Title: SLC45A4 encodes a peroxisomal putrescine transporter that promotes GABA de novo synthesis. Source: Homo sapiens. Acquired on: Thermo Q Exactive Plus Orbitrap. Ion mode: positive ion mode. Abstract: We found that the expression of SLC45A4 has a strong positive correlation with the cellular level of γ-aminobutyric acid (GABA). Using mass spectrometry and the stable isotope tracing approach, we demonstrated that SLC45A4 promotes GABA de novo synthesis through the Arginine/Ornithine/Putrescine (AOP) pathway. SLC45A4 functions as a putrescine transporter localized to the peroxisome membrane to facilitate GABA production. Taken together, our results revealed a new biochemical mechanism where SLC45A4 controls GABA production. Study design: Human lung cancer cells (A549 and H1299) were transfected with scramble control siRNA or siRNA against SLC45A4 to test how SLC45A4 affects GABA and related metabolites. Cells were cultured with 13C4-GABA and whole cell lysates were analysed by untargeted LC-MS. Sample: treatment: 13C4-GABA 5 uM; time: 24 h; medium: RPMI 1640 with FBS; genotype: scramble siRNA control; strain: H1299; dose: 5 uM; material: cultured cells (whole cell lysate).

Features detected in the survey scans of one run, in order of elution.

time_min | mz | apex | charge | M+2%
4.93 | 164.119 | 3.9e4 | - | -
4.94 | 225.029 | 1.4e5 | - | -
4.95 | 165.125 | 6.5e4 | - | -
4.95 | 251.046 | 4.2e4 | - | -
4.95 | 232.048 | 3.3e4 | - | -
4.96 | 120.056 | 3.4e4 | - | -
4.96 | 168.025 | 4.4e4 | - | -
4.96 | 368.264 | 4.2e4 | - | -
4.98 | 218.138 | 2.2e5 | - | -
4.98 | 196.154 | 2.3e5 | - | -
5.00 | 256.076 | 9.0e4 | - | -
5.00 | 273.253 | 7.1e4 | - | -
5.00 | 156.102 | 5.3e4 | - | -
5.00 | 248.026 | 4.8e4 | - | -
5.00 | 262.080 | 3.3e4 | - | -
5.01 | 133.032 | 1.7e5 | - | -
5.01 | 256.154 | 7.7e4 | - | -
5.01 | 102.038 | 6.4e4 | - | -
5.01 | 104.053 | 6.2e4 | - | -
5.01 | 278.108 | 4.7e4 | - | -
5.01 | 206.138 | 4.0e4 | - | -
5.01 | 209.052 | 3.4e4 | - | -
5.01 | 125.076 | 3.4e4 | - | -
5.01 | 112.979 | 3.1e4 | - | -
5.02 | 157.102 | 2.8e5 | - | -
5.02 | 554.904 | 9.9e4 | - | -
5.02 | 152.054 | 6.6e4 | - | -
5.02 | 278.058 | 5.0e4 | - | -
5.02 | 143.081 | 3.8e4 | - | -
5.03 | 214.987 | 3.5e4 | - | -
5.03 | 201.052 | 3.3e4 | - | -
5.03 | 240.098 | 6.6e4 | - | -
5.03 | 237.081 | 3.7e4 | - | -
5.03 | 297.103 | 3.5e4 | - | -
5.03 | 115.075 | 3.5e4 | - | -
5.03 | 153.077 | 3.3e4 | - | -
5.04 | 112.103 | 1.6e5 | - | -
5.04 | 148.042 | 5.1e4 | - | -
5.04 | 336.310 | 6.1e4 | - | -
5.04 | 181.133 | 3.3e4 | - | -
5.05 | 110.088 | 2.1e5 | - | -
5.05 | 329.243 | 5.6e4 | - | -
5.05 | 169.133 | 3.8e4 | - | -
5.05 | 246.170 | 3.6e4 | - | -
5.05 | 140.076 | 3.2e4 | - | -
5.05 | 448.290 | 3.1e4 | - | -
5.06 | 219.174 | 9.6e4 | - | -
5.06 | 156.093 | 1.3e5 | - | -
5.07 | 344.157 | 7.2e4 | - | -
5.07 | 295.158 | 3.7e4 | - | -
5.08 | 361.183 | 1.2e5 | - | -
5.08 | 128.098 | 3.7e4 | - | -
5.09 | 112.157 | 2.3e5 | - | -
5.09 | 101.060 | 5.7e4 | - | -
5.09 | 292.284 | 4.7e4 | - | -
5.09 | 380.253 | 4.4e4 | - | -
5.09 | 157.170 | 3.9e4 | - | -
5.10 | 327.007 | 9.5e4 | - | -
5.10 | 105.034 | 7.6e4 | - | -
5.10 | 291.252 | 5.8e4 | - | -
5.10 | 165.091 | 4.1e4 | - | -
5.10 | 309.282 | 3.4e4 | - | -
5.10 | 232.169 | 5.1e4 | - | -
5.10 | 243.083 | 3.8e4 | - | -
5.11 | 162.907 | 7.3e4 | - | -
5.11 | 199.169 | 4.1e4 | - | -
5.11 | 142.976 | 3.7e4 | - | -
5.12 | 107.967 | 8.9e4 | - | -
5.12 | 135.080 | 3.2e4 | - | -
5.13 | 144.982 | 3.0e5 | - | -
5.14 | 164.078 | 7.2e4 | - | -
5.15 | 294.004 | 4.0e4 | - | -
5.15 | 244.263 | 3.8e4 | - | -
5.15 | 267.195 | 3.6e4 | - | -
5.15 | 139.050 | 7.5e4 | - | -
5.15 | 172.037 | 3.8e4 | - | -
5.15 | 267.171 | 3.7e4 | - | -
5.16 | 155.010 | 1.7e5 | - | -
5.16 | 176.992 | 4.2e4 | - | -
5.16 | 296.170 | 3.4e4 | - | -
5.17 | 331.001 | 3.3e4 | - | -
5.17 | 198.974 | 6.7e4 | - | -
5.17 | 279.969 | 3.9e4 | - | -
5.17 | 266.196 | 3.7e4 | - | -
5.17 | 98.985 | 3.6e4 | - | -
5.18 | 275.010 | 6.1e4 | - | -
5.18 | 185.080 | 3.4e4 | - | -
5.19 | 208.154 | 3.9e4 | - | -
5.20 | 445.383 | 4.2e4 | - | -
5.22 | 352.305 | 4.2e4 | - | -
5.22 | 224.979 | 9.8e4 | - | -
5.22 | 373.175 | 3.6e4 | - | -
5.23 | 176.139 | 1.5e5 | - | -
5.23 | 167.106 | 4.2e4 | - | -
5.24 | 444.379 | 1.6e5 | - | -
5.24 | 122.096 | 3.7e4 | - | -
5.24 | 324.237 | 3.1e4 | - | -
5.24 | 296.242 | 5.8e4 | - | -
5.25 | 238.943 | 6.3e4 | - | -
5.26 | 265.955 | 5.3e4 | - | -
5.26 | 282.894 | 3.3e4 | - | -
5.26 | 162.008 | 3.2e4 | - | -
5.26 | 237.169 | 3.2e4 | - | -
5.26 | 238.201 | 2.0e5 | 1 | -
5.26 | 230.247 | 8.7e4 | - | -
5.27 | 200.201 | 1.8e5 | 1 | -
5.27 | 194.146 | 5.8e4 | - | -
5.27 | 286.248 | 4.4e4 | - | -
5.27 | 191.128 | 5.2e4 | - | -
5.27 | 184.133 | 3.4e4 | - | -
5.29 | 215.125 | 1.0e5 | - | -
5.29 | 268.211 | 4.2e4 | - | -
5.30 | 193.002 | 6.7e4 | - | -
5.30 | 162.076 | 6.0e4 | - | -
5.30 | 179.128 | 3.7e4 | - | -
5.31 | 156.138 | 1.5e5 | - | -
5.31 | 157.083 | 4.5e4 | - | -
5.31 | 182.138 | 3.2e4 | - | -
5.32 | 144.175 | 3.7e4 | - | -
5.34 | 401.206 | 8.1e4 | 1 | -
5.34 | 174.185 | 3.2e4 | - | -
5.34 | 344.227 | 5.2e4 | - | -
5.35 | 419.274 | 2.9e5 | 1 | -
5.35 | 302.243 | 5.5e4 | - | -
5.35 | 449.336 | 3.7e4 | - | -
5.36 | 166.107 | 1.1e5 | - | -
5.36 | 200.128 | 5.9e4 | - | -
5.37 | 388.253 | 4.2e4 | - | -
5.38 | 152.100 | 4.4e4 | - | -
5.38 | 335.180 | 3.8e4 | - | -
5.39 | 240.180 | 1.9e5 | 1 | -
5.40 | 115.087 | 6.7e4 | - | -
5.40 | 114.161 | 6.1e4 | - | -
5.40 | 157.170 | 4.9e4 | - | -
5.42 | 148.114 | 4.3e4 | - | -
5.42 | 83.050 | 3.2e4 | - | -
5.42 | 247.003 | 1.0e5 | - | -
5.43 | 123.044 | 4.3e4 | - | -
5.43 | 302.030 | 5.4e4 | - | -
5.44 | 309.137 | 1.5e5 | - | -
5.44 | 280.049 | 1.1e5 | - | -
5.44 | 119.126 | 3.7e4 | - | -
5.45 | 262.981 | 2.6e5 | - | -
5.45 | 89.060 | 5.8e4 | - | -
5.45 | 136.076 | 1.3e5 | - | -
5.45 | 152.070 | 3.5e4 | - | -
5.46 | 125.071 | 7.2e4 | - | -
5.46 | 148.039 | 5.3e4 | - | -
5.46 | 91.055 | 3.4e4 | - | -
5.47 | 173.078 | 1.5e5 | - | -
5.47 | 213.970 | 5.3e4 | - | -
5.48 | 282.119 | 3.9e4 | - | -
5.49 | 146.081 | 4.2e4 | - | -
5.50 | 90.092 | 1.4e5 | - | -
5.51 | 134.117 | 1.2e5 | - | -
5.51 | 266.955 | 4.5e4 | - | -
5.52 | 280.979 | 3.8e4 | - | -
5.52 | 301.949 | 3.6e4 | - | -
5.54 | 255.980 | 1.5e5 | - | -
5.55 | 139.988 | 1.1e5 | - | -
5.55 | 240.002 | 9.8e4 | - | -
5.55 | 203.995 | 7.0e4 | - | -
5.55 | 420.970 | 5.9e4 | - | -
5.55 | 404.992 | 4.3e4 | - | -
5.55 | 398.976 | 3.5e4 | - | -
5.55 | 316.226 | 3.2e4 | - | -
5.55 | 338.967 | 2.4e5 | - | -
5.55 | 206.027 | 2.3e5 | - | -
5.55 | 440.002 | 7.4e4 | - | -
5.55 | 356.990 | 3.7e4 | - | -
5.55 | 284.010 | 3.4e4 | - | -
5.56 | 256.964 | 1.1e5 | - | -
5.56 | 364.016 | 7.1e4 | - | -
5.56 | 265.051 | 4.5e4 | - | -
5.56 | 326.998 | 3.8e4 | - | -
5.57 | 247.166 | 2.6e5 | - | -
5.57 | 299.970 | 1.5e5 | - | -
5.57 | 297.006 | 9.5e4 | - | -
5.57 | 455.979 | 5.9e4 | - | -
5.57 | 208.075 | 5.5e4 | - | -
5.57 | 175.985 | 4.3e4 | - | -
5.57 | 142.006 | 3.5e4 | - | -
5.57 | 258.013 | 3.3e4 | - | -
5.57 | 182.026 | 1.3e5 | - | -
5.57 | 322.989 | 1.1e5 | - | -
5.57 | 265.176 | 6.4e4 | - | -
5.57 | 480.978 | 5.0e4 | - | -
5.57 | 315.963 | 4.8e4 | - | -
5.57 | 283.008 | 3.6e4 | - | -
5.58 | 104.993 | 1.8e5 | - | -
5.58 | 146.980 | 1.4e5 | - | -
5.58 | 74.061 | 6.7e4 | - | -
5.58 | 208.024 | 3.6e4 | - | -
5.58 | 457.959 | 3.3e4 | - | -
5.58 | 239.018 | 1.3e5 | - | -
5.58 | 414.953 | 3.7e4 | - | -
5.58 | 300.023 | 3.6e4 | - | -
5.59 | 339.017 | 2.6e5 | - | -
5.59 | 142.035 | 2.5e5 | - | -
5.59 | 282.013 | 1.9e5 | - | -
5.59 | 280.953 | 1.3e5 | - | -
5.59 | 223.008 | 7.1e4 | - | -
5.59 | 197.992 | 6.3e4 | - | -
5.59 | 358.011 | 5.7e4 | - | -
5.59 | 322.005 | 4.2e4 | - | -
5.59 | 184.056 | 3.3e4 | - | -
5.60 | 204.015 | 9.6e4 | - | -
5.60 | 137.071 | 6.8e4 | - | -
5.60 | 496.956 | 6.4e4 | - | -
5.60 | 97.992 | 6.4e4 | - | -
5.60 | 332.990 | 3.3e4 | - | -
5.60 | 281.029 | 1.9e5 | - | -
5.60 | 239.977 | 4.0e4 | - | -
5.60 | 205.993 | 3.5e4 | - | -
5.61 | 183.024 | 1.2e5 | - | -
5.61 | 340.996 | 9.5e4 | - | -
5.61 | 379.993 | 8.1e4 | - | -
5.61 | 325.019 | 7.8e4 | - | -
5.61 | 139.018 | 7.7e4 | - | -
5.61 | 282.932 | 6.6e4 | - | -
5.61 | 323.039 | 2.2e5 | - | -
5.61 | 307.062 | 6.3e4 | - | -
5.61 | 254.996 | 3.7e4 | - | -
5.61 | 223.041 | 3.4e4 | - | -
5.62 | 163.135 | 1.9e5 | - | -
5.63 | 159.015 | 4.3e4 | - | -
5.63 | 147.112 | 6.3e4 | - | -
5.63 | 273.167 | 5.2e4 | - | -
5.63 | 257.080 | 3.4e4 | - | -
5.64 | 223.058 | 9.2e4 | - | -
5.64 | 342.975 | 3.2e4 | - | -
5.65 | 72.081 | 1.5e5 | - | -
5.66 | 149.013 | 3.2e4 | - | -
5.67 | 224.128 | 3.8e4 | - | -
5.67 | 188.091 | 3.6e4 | - | -
5.69 | 403.960 | 3.7e4 | - | -
5.69 | 101.071 | 1.0e5 | - | -
5.70 | 207.028 | 4.2e4 | - | -
5.70 | 101.079 | 3.7e4 | - | -
5.70 | 127.021 | 4.2e4 | - | -
5.70 | 228.097 | 3.6e4 | - | -
5.71 | 345.946 | 3.2e4 | - | -
5.72 | 286.998 | 7.7e4 | - | -
5.72 | 241.154 | 1.2e5 | - | -
5.72 | 265.016 | 8.6e4 | - | -
5.72 | 362.984 | 6.0e4 | - | -
5.72 | 128.026 | 4.1e4 | - | -
5.72 | 164.128 | 4.0e4 | - | -
5.72 | 128.071 | 3.5e4 | - | -
5.72 | 288.983 | 3.4e4 | - | -
5.73 | 128.018 | 2.6e5 | - | -
5.73 | 143.048 | 2.2e5 | - | -
5.73 | 230.044 | 2.0e5 | 1 | -
5.73 | 367.012 | 3.6e4 | - | -
5.73 | 291.026 | 3.2e4 | - | -
5.73 | 169.986 | 1.2e5 | - | -
5.73 | 347.006 | 6.9e4 | - | -
5.73 | 413.997 | 4.5e4 | - | -
5.73 | 387.983 | 3.8e4 | - | -
5.73 | 248.017 | 3.2e4 | - | -
5.73 | 173.128 | 3.2e4 | - | -
5.74 | 148.004 | 2.4e5 | - | -
5.74 | 251.036 | 1.2e5 | - | -
5.74 | 330.009 | 1.2e5 | - | -
5.74 | 249.038 | 4.7e4 | - | -
5.75 | 269.044 | 1.7e5 | - | -
5.75 | 127.025 | 1.4e5 | - | -
5.75 | 219.097 | 9.6e4 | - | -
5.75 | 253.066 | 8.9e4 | - | -
5.75 | 229.994 | 6.5e4 | - | -
5.75 | 275.072 | 3.3e4 | - | -
5.75 | 245.971 | 1.2e5 | - | -
5.75 | 127.021 | 5.0e4 | - | -
5.75 | 116.986 | 4.4e4 | - | -
5.75 | 304.996 | 4.1e4 | - | -
5.75 | 364.963 | 3.6e4 | - | -
5.76 | 189.018 | 1.0e5 | - | -
5.76 | 310.965 | 6.0e4 | - | -
5.76 | 334.037 | 5.7e4 | - | -
5.76 | 314.032 | 4.0e4 | - | -
5.76 | 247.025 | 3.3e4 | - | -
5.76 | 144.102 | 3.1e4 | - | -
5.77 | 175.090 | 5.5e4 | - | -
5.78 | 177.007 | 1.0e5 | - | -
5.78 | 327.974 | 4.1e4 | - | -
5.78 | 232.041 | 4.0e4 | - | -
5.78 | 144.032 | 4.6e4 | - | -
5.79 | 92.071 | 7.7e4 | - | -
5.79 | 84.045 | 6.1e4 | - | -
5.79 | 120.102 | 3.8e4 | - | -
5.80 | 342.034 | 3.4e4 | - | -
5.81 | 163.968 | 1.4e5 | - | -
5.82 | 202.056 | 1.8e5 | - | -
5.84 | 183.061 | 1.7e5 | - | -
5.84 | 280.979 | 3.1e4 | - | -
5.85 | 143.994 | 1.4e5 | - | -
5.85 | 205.998 | 4.6e4 | - | -
5.85 | 208.025 | 3.8e4 | - | -
5.85 | 324.216 | 3.4e4 | - | -
5.86 | 154.005 | 1.3e5 | - | -
5.86 | 245.042 | 5.1e4 | - | -
5.86 | 322.005 | 3.2e4 | - | -
5.86 | 176.996 | 1.2e5 | - | -
5.86 | 480.978 | 4.7e4 | - | -
5.87 | 132.121 | 5.8e4 | - | -
5.88 | 166.054 | 2.9e5 | - | -
5.88 | 186.043 | 1.5e5 | - | -
5.88 | 168.052 | 7.1e4 | - | -
5.88 | 112.979 | 6.7e4 | - | -
5.88 | 275.098 | 6.3e4 | - | -
5.88 | 326.998 | 3.7e4 | - | -
5.88 | 180.138 | 3.7e4 | - | -
5.89 | 324.041 | 4.9e4 | - | -
5.89 | 143.035 | 3.6e4 | - | -
5.89 | 283.992 | 3.5e4 | - | -
5.89 | 141.005 | 3.0e5 | - | -
5.89 | 158.996 | 2.9e5 | - | -
5.89 | 161.110 | 5.5e4 | - | -
5.89 | 283.026 | 3.5e4 | - | -
5.89 | 202.019 | 3.4e4 | - | -
5.89 | 342.975 | 3.2e4 | - | -
5.90 | 234.071 | 1.3e5 | - | -
5.90 | 165.001 | 5.4e4 | - | -
5.90 | 201.996 | 3.8e4 | - | -
5.90 | 246.028 | 3.7e4 | - | -
5.90 | 138.110 | 1.2e5 | - | -
5.90 | 185.045 | 1.2e5 | - | -
5.90 | 219.017 | 8.5e4 | - | -
5.90 | 243.178 | 4.4e4 | - | -
5.90 | 182.009 | 3.3e4 | - | -
5.90 | 422.289 | 3.2e4 | - | -
5.91 | 201.026 | 2.7e5 | - | -
5.91 | 260.044 | 1.5e5 | - | -
5.91 | 87.092 | 7.1e4 | - | -
5.91 | 141.983 | 5.6e4 | - | -
5.91 | 272.200 | 5.3e4 | - | -
5.91 | 208.990 | 2.0e5 | - | -
5.91 | 185.049 | 4.2e4 | - | -
5.91 | 280.175 | 3.3e4 | - | -
5.92 | 90.099 | 1.9e5 | - | -
5.92 | 119.077 | 1.0e5 | - | -
5.92 | 180.995 | 5.2e4 | - | -
5.92 | 141.998 | 5.2e4 | - | -
5.92 | 237.944 | 4.3e4 | - | -
5.92 | 325.143 | 4.2e4 | - | -
5.92 | 394.008 | 4.1e4 | - | -
5.92 | 273.253 | 3.2e4 | - | -
5.92 | 202.994 | 1.6e5 | - | -
5.92 | 239.087 | 1.5e5 | - | -
5.92 | 118.093 | 9.9e4 | - | -
5.92 | 167.055 | 9.5e4 | - | -
5.92 | 158.972 | 8.3e4 | - | -
5.92 | 202.000 | 6.6e4 | - | -
5.92 | 296.041 | 6.3e4 | - | -
5.92 | 258.082 | 5.4e4 | - | -
5.92 | 98.072 | 4.7e4 | - | -
5.92 | 218.094 | 4.5e4 | - | -
5.92 | 223.096 | 3.8e4 | - | -
5.92 | 254.159 | 3.8e4 | - | -
5.93 | 227.069 | 1.2e5 | - | -
5.93 | 277.047 | 7.9e4 | - | -
5.93 | 96.045 | 6.0e4 | - | -
5.93 | 131.082 | 5.6e4 | - | -
5.93 | 215.042 | 5.1e4 | - | -
5.93 | 329.243 | 3.5e4 | - | -
5.94 | 274.059 | 1.0e5 | - | -
5.94 | 125.025 | 7.8e4 | - | -
5.94 | 244.066 | 3.7e4 | - | -
5.94 | 353.032 | 5.9e4 | - | -
5.95 | 137.101 | 2.5e5 | - | -
5.95 | 157.974 | 2.4e5 | - | -
5.95 | 271.199 | 1.0e5 | - | -
5.95 | 159.970 | 8.9e4 | - | -
5.95 | 220.043 | 5.7e4 | - | -
5.95 | 193.150 | 4.8e4 | - | -
5.95 | 256.068 | 4.6e4 | - | -
5.95 | 316.226 | 3.9e4 | - | -
5.95 | 344.227 | 3.3e4 | - | -
5.95 | 165.965 | 7.9e4 | - | -
5.95 | 94.071 | 4.0e4 | - | -
5.95 | 166.048 | 4.0e4 | - | -
5.95 | 202.027 | 4.0e4 | - | -
5.95 | 237.196 | 3.2e4 | - | -
5.96 | 247.128 | 7.7e4 | - | -
5.96 | 226.072 | 7.4e4 | - | -
5.96 | 282.100 | 5.6e4 | - | -
5.96 | 127.123 | 5.4e4 | - | -
5.96 | 136.054 | 5.4e4 | - | -
5.96 | 378.031 | 4.6e4 | - | -
5.96 | 300.234 | 4.5e4 | - | -
5.96 | 201.996 | 4.0e4 | - | -
5.96 | 119.126 | 3.4e4 | - | -
5.96 | 80.050 | 3.4e4 | - | -
5.96 | 182.009 | 3.2e4 | - | -
5.96 | 163.132 | 1.0e5 | - | -
5.96 | 206.102 | 6.6e4 | - | -
5.96 | 145.133 | 4.1e4 | - | -
5.96 | 101.079 | 3.6e4 | - | -
5.96 | 337.142 | 3.3e4 | - | -
5.96 | 160.034 | 3.2e4 | - | -
